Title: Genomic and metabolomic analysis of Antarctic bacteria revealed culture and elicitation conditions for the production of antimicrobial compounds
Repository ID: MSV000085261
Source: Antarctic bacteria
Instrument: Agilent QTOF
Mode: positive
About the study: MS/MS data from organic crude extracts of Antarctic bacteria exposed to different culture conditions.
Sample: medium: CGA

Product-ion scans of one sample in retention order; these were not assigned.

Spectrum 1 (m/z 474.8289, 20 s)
mz_values <- c(84.959, 96.927, 140.916, 158.927)
intensity_values <- c(849, 220, 999, 59)

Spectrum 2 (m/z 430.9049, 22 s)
mz_values <- c(62.982, 70.026, 81.045, 90.974, 107.054, 123.054, 197.088, 198.893, 201.093, 223.066, 236.096)
intensity_values <- c(168, 212, 649, 999, 333, 311, 49, 127, 196, 62, 214)

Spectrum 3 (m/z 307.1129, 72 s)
mz_values <- c(54.939, 67.046, 70.057, 71.065, 77.026, 79.044, 89.033, 94.949, 108.024, 115.046, 120.026, 126.028, 135.085, 136.093, 142.042, 143.044, 145.068, 148.039, 152.054, 156.056, 165.033, 170.039, 182.042, 186.823, 189.023, 206.045, 220.068, 246.054)
intensity_values <- c(328, 325, 687, 486, 553, 260, 411, 999, 235, 463, 378, 186, 327, 281, 423, 337, 418, 468, 249, 468, 744, 158, 167, 255, 156, 285, 375, 289)

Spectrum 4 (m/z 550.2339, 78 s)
mz_values <- c(71.071, 86.094, 87.095, 119.046, 120.075, 149.042, 160.037, 174.047, 183.058, 185.068, 190.045, 199.044, 202.055, 214.095, 230.003, 230.041, 235.101, 243.068, 244.056, 251.018, 258.101, 259.064, 264.034, 305.088, 332.096, 393.947, 418.143, 425.202)
intensity_values <- c(440, 837, 242, 271, 468, 189, 799, 347, 377, 83, 224, 669, 138, 400, 132, 999, 240, 166, 501, 90, 75, 219, 158, 200, 251, 65, 183, 104)

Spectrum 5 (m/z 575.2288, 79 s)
mz_values <- c(85.065, 98.094, 112.047, 112.071, 119.087, 161.065, 183.080, 195.088, 196.104, 200.038, 233.065, 251.051, 251.143, 257.048, 268.044, 269.051, 270.024, 270.052, 285.135, 288.047, 297.115, 327.061, 327.174, 336.087, 366.163, 400.115, 412.082, 432.302)
intensity_values <- c(95, 124, 228, 287, 70, 251, 370, 222, 64, 101, 263, 99, 147, 176, 181, 999, 41, 336, 56, 286, 301, 103, 132, 40, 85, 254, 58, 92)

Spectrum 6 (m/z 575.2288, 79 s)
mz_values <- c(55.003, 56.035, 58.995, 86.073, 99.031, 131.028, 141.033, 170.077, 177.013, 188.030, 210.024, 216.064, 229.981, 230.047, 246.863, 251.015, 251.963, 256.977, 257.999, 268.982, 269.019, 285.041, 285.069, 287.975, 306.105, 340.048, 358.868, 369.063)
intensity_values <- c(155, 260, 343, 572, 349, 267, 273, 216, 180, 132, 258, 254, 224, 293, 207, 175, 406, 999, 180, 400, 140, 152, 190, 398, 192, 217, 305, 154)

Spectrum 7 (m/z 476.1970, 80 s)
mz_values <- c(51.922, 53.021, 55.037, 56.951, 67.034, 70.934, 77.014, 86.070, 117.013, 118.029, 133.012, 142.978, 146.015, 148.031, 148.982, 159.989, 167.027, 168.013, 173.999, 201.993, 218.961, 224.011, 225.019, 256.021, 267.990, 295.978, 304.006, 355.975)
intensity_values <- c(159, 242, 489, 331, 261, 160, 264, 999, 202, 295, 208, 400, 161, 359, 253, 285, 368, 222, 394, 245, 196, 328, 226, 224, 175, 191, 185, 200)

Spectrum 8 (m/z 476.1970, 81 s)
mz_values <- c(56.964, 84.000, 86.097, 91.057, 92.047, 103.053, 120.047, 121.045, 133.056, 135.105, 139.051, 148.074, 159.072, 160.031, 171.096, 173.045, 174.054, 177.066, 184.033, 186.053, 195.078, 201.108, 202.042, 229.096, 230.038, 237.051, 261.141, 324.113)
intensity_values <- c(159, 162, 999, 278, 264, 368, 119, 200, 210, 159, 174, 590, 316, 223, 247, 334, 710, 152, 270, 169, 186, 120, 208, 172, 160, 131, 183, 135)

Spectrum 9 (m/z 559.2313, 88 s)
mz_values <- c(56.049, 58.996, 65.078, 70.026, 86.057, 91.051, 162.051, 164.062, 188.033, 199.127, 200.089, 203.069, 226.071, 227.070, 239.089, 264.063, 267.066, 271.064, 272.068, 282.085, 283.029, 283.088, 284.074, 293.055, 311.971, 316.106, 328.095, 339.936)
intensity_values <- c(220, 322, 175, 285, 332, 304, 238, 360, 221, 236, 146, 172, 402, 155, 238, 164, 169, 706, 303, 999, 173, 475, 323, 193, 215, 274, 464, 199)

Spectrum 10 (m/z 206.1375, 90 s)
mz_values <- c(53.031, 55.048, 56.044, 57.048, 70.058, 71.063, 78.033, 163.035)
intensity_values <- c(96, 223, 646, 64, 999, 489, 75, 126)

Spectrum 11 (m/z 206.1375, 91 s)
mz_values <- c(55.049, 56.042, 70.057, 71.065, 77.030, 86.086, 107.035, 150.022)
intensity_values <- c(151, 184, 999, 216, 59, 37, 35, 50)

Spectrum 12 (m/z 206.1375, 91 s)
mz_values <- c(53.035, 55.049, 56.044, 58.059, 70.058, 71.068, 72.066, 79.045, 89.025, 103.033, 109.066, 121.073, 150.026)
intensity_values <- c(195, 307, 943, 308, 999, 700, 174, 34, 100, 65, 223, 172, 189)

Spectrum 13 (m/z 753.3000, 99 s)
mz_values <- c(55.053, 57.067, 62.982, 138.087, 150.052, 155.077, 163.005, 191.074, 273.075, 289.054, 291.092, 300.078, 302.090, 329.152, 332.069, 333.053, 352.040, 356.001, 359.070, 365.082, 388.081, 404.108, 408.085, 418.076, 432.064, 446.131, 476.153, 488.132)
intensity_values <- c(605, 529, 999, 662, 488, 577, 480, 745, 653, 616, 501, 484, 558, 460, 859, 584, 599, 648, 601, 495, 713, 525, 471, 462, 460, 525, 481, 583)

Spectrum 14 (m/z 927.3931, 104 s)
mz_values <- c(285.138, 286.136, 302.086, 329.168, 364.088, 372.058, 402.103, 404.093, 408.077, 459.155, 464.101, 577.188, 578.186, 579.188, 606.208, 621.212, 622.211, 634.246, 635.234, 650.227, 652.218, 652.240, 696.238, 839.338, 841.349, 865.346, 883.363, 884.369)
intensity_values <- c(997, 207, 183, 130, 205, 122, 149, 156, 241, 150, 122, 999, 449, 140, 223, 263, 187, 195, 162, 186, 176, 140, 132, 177, 128, 183, 246, 157)

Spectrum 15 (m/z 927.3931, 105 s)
mz_values <- c(285.136, 311.155, 318.088, 329.165, 343.081, 364.085, 402.108, 403.094, 408.081, 452.099, 464.106, 533.194, 551.203, 577.184, 578.189, 591.211, 606.219, 621.212, 622.213, 633.256, 650.232, 652.216, 653.224, 839.335, 840.324, 883.361, 884.361, 927.389)
intensity_values <- c(807, 120, 98, 136, 99, 102, 98, 106, 190, 104, 94, 220, 105, 999, 236, 150, 99, 309, 121, 106, 165, 110, 117, 174, 136, 176, 134, 97)

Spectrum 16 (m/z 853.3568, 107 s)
mz_values <- c(56.050, 142.046, 193.097, 285.141, 286.141, 287.143, 311.153, 329.165, 330.165, 351.055, 362.070, 372.088, 390.098, 391.098, 406.090, 408.090, 447.124, 452.103, 463.123, 503.152, 577.190, 578.177, 595.196, 596.200, 634.240, 639.221, 640.218, 678.264)
intensity_values <- c(39, 40, 47, 999, 101, 51, 48, 84, 42, 55, 96, 41, 67, 41, 80, 40, 80, 62, 37, 39, 78, 38, 167, 43, 141, 143, 55, 50)

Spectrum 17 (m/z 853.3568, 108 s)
mz_values <- c(285.142, 286.141, 329.162, 362.069, 364.082, 390.108, 406.095, 408.069, 429.150, 441.155, 445.134, 447.105, 447.127, 551.213, 577.187, 578.188, 591.183, 595.199, 596.213, 621.214, 622.216, 634.246, 635.235, 639.218, 640.229, 655.243, 679.273, 696.248)
intensity_values <- c(999, 197, 140, 108, 159, 125, 100, 158, 86, 83, 92, 117, 104, 107, 580, 114, 86, 226, 83, 152, 107, 175, 89, 200, 151, 81, 88, 93)

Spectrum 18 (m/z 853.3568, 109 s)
mz_values <- c(122.090, 285.143, 286.144, 318.079, 346.077, 362.093, 364.099, 372.086, 390.063, 390.102, 391.092, 406.097, 447.124, 459.151, 460.177, 465.119, 491.151, 533.177, 551.210, 577.185, 578.188, 595.213, 621.210, 622.213, 634.243, 639.219, 652.252, 678.269)
intensity_values <- c(193, 492, 201, 264, 205, 180, 159, 166, 193, 438, 186, 345, 316, 172, 161, 165, 161, 181, 263, 999, 198, 233, 318, 278, 394, 620, 186, 178)

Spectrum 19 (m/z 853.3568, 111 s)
mz_values <- c(195.093, 285.134, 364.085, 372.078, 374.088, 389.097, 390.059, 390.105, 401.112, 402.099, 408.073, 432.174, 447.115, 448.116, 479.151, 491.148, 492.150, 551.199, 577.183, 578.192, 581.196, 595.188, 622.212, 634.236, 635.235, 661.260, 678.273, 696.255)
intensity_values <- c(297, 467, 999, 288, 368, 297, 423, 769, 505, 329, 366, 376, 578, 486, 323, 683, 300, 562, 824, 584, 400, 293, 563, 290, 363, 357, 309, 453)

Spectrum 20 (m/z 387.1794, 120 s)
mz_values <- c(50.994, 77.013, 78.016, 79.030, 91.031, 93.049, 103.034, 105.052, 106.055)
intensity_values <- c(62, 400, 37, 387, 85, 58, 215, 999, 83)

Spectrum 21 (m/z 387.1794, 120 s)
mz_values <- c(77.014, 79.029, 91.033, 93.048, 103.035, 105.052, 106.057)
intensity_values <- c(529, 364, 105, 73, 215, 999, 94)

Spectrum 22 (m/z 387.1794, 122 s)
mz_values <- c(51.017, 56.051, 77.029, 78.033, 79.044, 80.048, 91.039, 103.042, 104.045, 105.058, 106.062)
intensity_values <- c(62, 35, 536, 50, 521, 39, 75, 231, 34, 999, 99)

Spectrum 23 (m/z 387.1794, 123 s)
mz_values <- c(65.030, 77.030, 79.044, 80.049, 88.014, 91.045, 103.042, 105.058, 106.060)
intensity_values <- c(58, 401, 470, 52, 43, 53, 238, 999, 105)

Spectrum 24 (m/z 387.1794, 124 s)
mz_values <- c(51.031, 77.052, 78.055, 79.068, 80.071, 91.068, 103.073, 105.088, 106.090)
intensity_values <- c(30, 572, 39, 380, 33, 119, 151, 999, 86)

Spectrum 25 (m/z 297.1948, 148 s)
mz_values <- c(53.040, 54.040, 55.019, 57.067, 65.038, 66.043, 68.048, 80.047, 92.048, 93.055, 94.054, 103.052, 107.061, 108.063, 108.071, 127.057, 128.060, 141.070, 142.060, 144.074, 155.068, 157.084, 166.065, 167.068, 168.080, 169.082, 183.088)
intensity_values <- c(78, 90, 48, 46, 999, 84, 46, 235, 389, 514, 46, 31, 96, 93, 77, 55, 68, 61, 35, 47, 110, 85, 48, 210, 118, 38, 52)

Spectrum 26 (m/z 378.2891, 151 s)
mz_values <- c(55.032, 65.010, 78.013, 80.015, 80.024, 81.026, 82.031, 92.011, 93.018, 107.016, 108.022, 115.007, 116.999, 119.008, 129.016, 141.008, 142.004, 157.018, 165.998, 167.005, 168.010, 169.016, 183.014, 184.022, 185.025, 195.008, 196.017, 211.018)
intensity_values <- c(340, 42, 48, 45, 61, 63, 50, 191, 577, 394, 76, 55, 55, 145, 55, 45, 43, 65, 109, 999, 498, 154, 164, 687, 209, 156, 48, 44)

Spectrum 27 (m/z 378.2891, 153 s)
mz_values <- c(55.063, 56.063, 57.079, 61.019, 65.048, 66.056, 80.063, 92.063, 93.072, 107.079, 108.083, 110.111, 119.079, 134.096, 135.096, 142.094, 157.117, 166.091, 167.101, 168.106, 169.111, 182.122, 183.122, 184.129, 185.130, 195.124, 196.124, 211.141)
intensity_values <- c(705, 60, 56, 50, 45, 53, 103, 115, 495, 503, 59, 52, 151, 44, 45, 69, 52, 95, 999, 516, 119, 75, 241, 901, 211, 154, 97, 88)

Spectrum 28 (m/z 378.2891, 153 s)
mz_values <- c(55.062, 56.058, 65.049, 66.057, 77.050, 80.063, 81.068, 83.100, 90.060, 92.063, 93.072, 94.075, 107.079, 108.085, 119.082, 141.090, 166.094, 167.101, 168.110, 169.113, 182.108, 183.123, 184.129, 185.134, 195.121, 195.133, 210.137, 212.157)
intensity_values <- c(496, 77, 93, 58, 112, 220, 143, 102, 62, 101, 306, 172, 198, 265, 127, 85, 140, 999, 562, 158, 125, 170, 961, 120, 95, 111, 73, 120)

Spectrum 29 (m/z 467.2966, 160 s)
mz_values <- c(55.030, 57.048, 58.040, 73.034, 77.008, 81.037, 84.989, 89.020, 105.021, 132.976, 143.011, 144.011, 149.042, 155.016, 163.064, 172.035, 183.011, 194.007, 198.043, 200.988, 216.993, 234.016, 234.937, 275.004, 316.011, 353.059, 357.014, 435.036)
intensity_values <- c(361, 893, 444, 374, 450, 968, 466, 869, 644, 383, 175, 531, 819, 141, 299, 421, 515, 907, 472, 354, 500, 202, 188, 637, 275, 425, 999, 293)

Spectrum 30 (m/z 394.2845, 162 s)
mz_values <- c(55.048, 65.033, 66.040, 77.029, 80.041, 81.047, 83.076, 92.039, 93.047, 106.041, 106.054, 107.047, 108.055, 118.040, 120.064, 133.026, 134.033, 135.080, 156.060, 157.068, 167.054, 168.058, 181.054, 182.062, 183.072, 184.078, 185.084, 211.062)
intensity_values <- c(992, 138, 88, 79, 191, 100, 167, 281, 999, 99, 70, 692, 192, 101, 314, 93, 432, 116, 156, 77, 351, 64, 102, 176, 961, 983, 281, 127)

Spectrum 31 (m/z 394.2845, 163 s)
mz_values <- c(55.048, 65.031, 66.036, 79.030, 80.040, 81.047, 83.075, 92.038, 93.047, 103.043, 106.017, 106.040, 107.048, 108.055, 118.036, 120.066, 134.034, 136.036, 154.045, 166.046, 167.052, 168.059, 169.072, 170.069, 181.053, 182.060, 183.070, 184.079)
intensity_values <- c(727, 87, 56, 49, 116, 86, 103, 119, 987, 52, 190, 151, 449, 95, 49, 112, 170, 56, 53, 183, 346, 66, 91, 54, 115, 129, 808, 999)

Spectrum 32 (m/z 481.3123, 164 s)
mz_values <- c(57.070, 58.076, 59.047, 73.065, 77.033, 88.021, 88.080, 89.055, 94.068, 96.064, 122.082, 154.065, 158.090, 173.025, 179.090, 183.079, 184.107, 219.076, 220.082, 223.121, 261.105, 296.199, 302.189, 351.195)
intensity_values <- c(999, 113, 201, 93, 67, 59, 406, 207, 149, 287, 80, 94, 126, 205, 104, 177, 320, 56, 142, 162, 312, 259, 107, 68)

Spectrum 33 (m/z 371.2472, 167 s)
mz_values <- c(157.088, 158.093, 182.093, 184.109, 198.125, 325.166, 326.169, 339.184, 340.188, 341.187, 355.214)
intensity_values <- c(232, 65, 81, 195, 109, 78, 58, 999, 360, 53, 30)

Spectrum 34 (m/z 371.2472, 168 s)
mz_values <- c(157.088, 158.091, 182.094, 184.110, 198.127, 325.165, 339.185, 340.188, 341.191)
intensity_values <- c(157, 49, 69, 153, 52, 39, 999, 302, 34)

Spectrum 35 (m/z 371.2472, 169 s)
mz_values <- c(157.087, 158.095, 182.094, 184.112, 185.111, 325.169, 339.186, 340.186, 341.193, 355.208)
intensity_values <- c(144, 47, 111, 85, 31, 92, 999, 307, 40, 34)

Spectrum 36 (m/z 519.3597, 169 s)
mz_values <- c(81.072, 88.018, 91.054, 105.070, 106.065, 117.057, 118.064, 119.072, 129.064, 130.065, 131.071, 132.080, 133.083, 134.101, 144.080, 145.090, 146.097, 158.098, 159.104, 174.127, 175.128, 408.736)
intensity_values <- c(54, 43, 32, 71, 93, 36, 274, 50, 44, 59, 103, 623, 99, 33, 179, 220, 95, 267, 205, 999, 158, 34)

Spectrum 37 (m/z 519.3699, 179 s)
mz_values <- c(57.070, 77.040, 91.055, 119.083, 133.080, 147.117, 156.019, 174.030, 212.079, 250.062, 251.062)
intensity_values <- c(999, 52, 75, 31, 42, 47, 183, 116, 34, 516, 99)

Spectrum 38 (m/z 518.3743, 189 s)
mz_values <- c(57.070, 77.036, 91.053, 133.098, 147.114, 155.023, 156.024, 173.033, 249.065, 250.066, 512.447)
intensity_values <- c(999, 55, 125, 31, 50, 293, 44, 148, 647, 72, 33)

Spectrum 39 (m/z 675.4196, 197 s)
mz_values <- c(57.069, 69.031, 71.048, 83.084, 119.085, 136.054, 138.124, 156.140, 158.092, 169.090, 174.125, 175.125, 185.116, 187.101, 199.127, 208.102, 211.120, 224.106, 238.154, 260.122, 285.231, 309.270, 355.213, 373.219, 387.178, 476.325, 510.303, 663.476)
intensity_values <- c(999, 368, 218, 182, 223, 331, 219, 145, 115, 212, 397, 152, 527, 475, 295, 354, 188, 353, 425, 154, 323, 164, 154, 155, 252, 198, 209, 128)
